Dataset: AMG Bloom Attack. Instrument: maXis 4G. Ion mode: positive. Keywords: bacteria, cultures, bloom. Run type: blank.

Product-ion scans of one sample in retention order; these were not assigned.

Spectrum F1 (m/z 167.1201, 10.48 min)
strong (>30%): 84.9603 143.9987
medium (5-30%): 167.1236 120.9782 162.0110 119.9546 142.9677 136.1059 124.0721 125.9873 147.9933 120.0818 141.1017 147.0830

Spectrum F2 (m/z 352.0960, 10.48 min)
strong (>30%): 329.0833
medium (5-30%): 285.0995 330.0897 182.1439 141.9600 283.0350 282.0553 289.0490 239.8932 185.9911 245.0280 281.0684 285.0593 287.0287

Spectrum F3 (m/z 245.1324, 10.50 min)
strong (>30%): 245.1329
medium (5-30%): 197.9995 153.0666 194.9093 169.9397 132.9689 210.8932 113.9654 128.1159 159.9711 172.8603 226.1340 118.9476 128.9407

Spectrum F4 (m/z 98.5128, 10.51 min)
strong (>30%): 87.0053 96.0087
medium (5-30%): 97.0121 87.9934 90.9529 86.0023 86.9800
weak (<5%): 78.0017

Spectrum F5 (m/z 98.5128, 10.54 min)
strong (>30%): 87.0049 96.0101
medium (5-30%): 78.0005 90.9463
weak (<5%): 87.1192 96.0756

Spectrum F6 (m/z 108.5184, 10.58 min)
strong (>30%): 87.0055
medium (5-30%): 96.0102 95.0114 105.0152 99.9401 77.9997 86.0106 88.9502

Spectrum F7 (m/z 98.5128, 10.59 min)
strong (>30%): 87.0046 96.0098
medium (5-30%): 86.0076 82.9972 96.0469 86.9438 88.0039 95.0107
weak (<5%): 90.9520

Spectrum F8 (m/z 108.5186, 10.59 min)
strong (>30%): 96.0093 87.0038
medium (5-30%): 86.0061 90.9488 82.9964 105.0088 86.9868 95.9018 99.9408
weak (<5%): 96.1204

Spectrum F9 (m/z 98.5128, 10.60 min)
strong (>30%): 96.0101 87.0037
medium (5-30%): 86.0061 78.0011 89.0094 95.0135 97.0088
weak (<5%): 90.9510

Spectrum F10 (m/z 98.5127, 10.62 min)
strong (>30%): 87.0052 96.0087
medium (5-30%): 97.0088 88.0046 94.9773 86.0047 77.9977
weak (<5%): 96.1290

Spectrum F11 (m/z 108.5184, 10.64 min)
strong (>30%): 87.0044 96.0095
medium (5-30%): 86.0062 77.9979 100.9406 82.9954 77.0046 97.9554 79.0009 90.9050
weak (<5%): 90.9361

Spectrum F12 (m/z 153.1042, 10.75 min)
strong (>30%): 153.1033
medium (5-30%): 123.0902 135.0952 127.0260 133.9532 91.0583 122.0840 108.0439 121.0761 126.0559 146.9984 113.9617
weak (<5%): 147.0322 130.0134

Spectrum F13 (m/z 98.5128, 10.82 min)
strong (>30%): 96.0099 87.0050
medium (5-30%): 86.0074 88.0057 90.9472 97.0085

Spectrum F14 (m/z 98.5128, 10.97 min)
strong (>30%): 96.0100 87.0035
medium (5-30%): 90.9469

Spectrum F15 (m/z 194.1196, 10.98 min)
strong (>30%): 194.1207
medium (5-30%): 131.9753 135.0443 107.0484 181.1347 170.9728 143.9539 98.0616 170.9234 79.0538 124.1150 125.0047 137.0739 150.1054

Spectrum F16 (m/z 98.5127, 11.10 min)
strong (>30%): 96.0098 87.0054
medium (5-30%): 86.9801

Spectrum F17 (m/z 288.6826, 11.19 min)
strong (>30%): 116.0721 110.0716 251.1533 223.1578 86.0968
medium (5-30%): 111.0757 252.1554 178.1365 224.1576
weak (<5%): 161.1035 234.1225 138.0624 110.0947 179.1396

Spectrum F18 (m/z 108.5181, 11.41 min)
strong (>30%): 87.0040 96.0105
medium (5-30%): 86.0095 98.0147 95.0151
weak (<5%): 96.0849

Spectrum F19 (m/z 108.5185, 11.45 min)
strong (>30%): 96.0095 87.0055 95.0140
medium (5-30%): 106.0147 86.0061 90.9058 99.0130

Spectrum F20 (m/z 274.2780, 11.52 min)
strong (>30%): 274.2776
medium (5-30%): 106.0898 169.0839 192.0934 124.0778 250.9880 133.9765 175.9430 256.0324 197.1554 232.9747 256.2631 153.1387
weak (<5%): 174.0521

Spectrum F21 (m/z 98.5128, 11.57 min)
strong (>30%): 96.0104
medium (5-30%): 87.0055 74.9402 88.0051 86.0033

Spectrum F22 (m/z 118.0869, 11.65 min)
strong (>30%): 118.0902
medium (5-30%): 112.9547 90.8982 102.9395 83.9508

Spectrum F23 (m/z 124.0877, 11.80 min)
strong (>30%): 124.0885
medium (5-30%): 106.0785 95.0480 109.9428
weak (<5%): 116.9714 108.9603 101.9392

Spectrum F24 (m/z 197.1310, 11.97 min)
strong (>30%): 197.1304
medium (5-30%): 169.1327 154.0790 141.1388 126.0391 98.0618 175.0080
weak (<5%): 141.9785 180.0789 116.9709 171.9514 98.0467

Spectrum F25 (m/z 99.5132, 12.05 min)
strong (>30%): 97.0113 88.0040
medium (5-30%): 98.0066 88.0216 87.0025
weak (<5%): 89.0028 74.9380 93.0003

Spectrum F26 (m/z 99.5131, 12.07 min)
strong (>30%): 97.0102
medium (5-30%): 88.0057 96.0106 87.0017 94.0972 96.9612
weak (<5%): 98.0076

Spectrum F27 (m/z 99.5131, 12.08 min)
strong (>30%): 97.0095
medium (5-30%): 88.0056 98.0052 96.0062 83.0486 74.9386

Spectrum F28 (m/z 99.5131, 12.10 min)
strong (>30%): 97.0109 88.0064
medium (5-30%): 98.0098 87.0046 92.9497
weak (<5%): 97.9838 74.9380 79.0011 90.9492 96.0079 83.9970 95.8879

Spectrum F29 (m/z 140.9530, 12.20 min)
strong (>30%): 140.9528
medium (5-30%): 120.9637 130.9662 83.0471 108.9564 118.9434 132.9547 105.9590 128.9510 115.9598 119.9427 131.9423 97.9904

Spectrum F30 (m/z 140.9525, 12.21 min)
strong (>30%): 140.9534
medium (5-30%): 128.9487 138.9513 135.9367 83.9294 134.9342 117.9305 126.0313
weak (<5%): 113.9335 118.9671 125.9092 114.9721 119.9447

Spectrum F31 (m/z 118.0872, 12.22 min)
strong (>30%): 118.0880
medium (5-30%): 94.9425 76.9326 103.9562
weak (<5%): 74.9378

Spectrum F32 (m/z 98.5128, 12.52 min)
strong (>30%): 96.0101 87.0038
medium (5-30%): 78.0227 86.0606 95.0118
weak (<5%): 90.9473

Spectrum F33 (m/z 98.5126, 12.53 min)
strong (>30%): 87.0053 96.0107
medium (5-30%): 97.0096 95.0092 86.9681 86.0074 89.9414
weak (<5%): 96.1333 90.9482

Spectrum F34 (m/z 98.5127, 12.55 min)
strong (>30%): 96.0111 87.0043
medium (5-30%): 95.0130 95.0281 90.9429 96.9997

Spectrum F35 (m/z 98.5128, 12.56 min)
strong (>30%): 87.0040 96.0094
medium (5-30%): 88.9511 95.0101 90.9476 82.0344 85.0128 96.1108

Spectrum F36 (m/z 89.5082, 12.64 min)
strong (>30%): 87.0050
medium (5-30%): 86.0068 82.9963
weak (<5%): 87.9268

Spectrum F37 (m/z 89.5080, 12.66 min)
strong (>30%): 87.0049
weak (<5%): 77.0005 77.9958 81.9332 84.0054

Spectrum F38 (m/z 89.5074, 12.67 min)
strong (>30%): 87.0043
weak (<5%): 77.9906 86.0062 82.9968 87.1207

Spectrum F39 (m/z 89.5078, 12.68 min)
strong (>30%): 87.0047
medium (5-30%): 86.0058
weak (<5%): 81.9988 78.0049

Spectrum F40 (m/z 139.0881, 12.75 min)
strong (>30%): 139.0891 109.0748
medium (5-30%): 99.9499 121.0785 108.0645 90.9449 94.0679 137.0659 96.0710 111.9489 125.9637 98.9429 100.0247 110.0850

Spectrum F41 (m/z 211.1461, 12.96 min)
strong (>30%): 211.1471
medium (5-30%): 86.0975 183.1543 98.0596
weak (<5%): 84.9640 138.1261 154.0697 167.9571 115.0925 125.9883 114.0943 155.0660 93.0195 129.9754

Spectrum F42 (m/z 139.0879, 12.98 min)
strong (>30%): 139.0883 121.0733
medium (5-30%): 109.0776 126.9718 111.0593 96.0864 90.9515
weak (<5%): 123.0555

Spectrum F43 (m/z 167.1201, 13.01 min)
strong (>30%): 84.9610 167.1198 102.9697
medium (5-30%): 125.9912 138.0791 139.1273 149.1128 148.0786 162.0035 143.9983 149.0638 115.9316 144.9653 123.0917
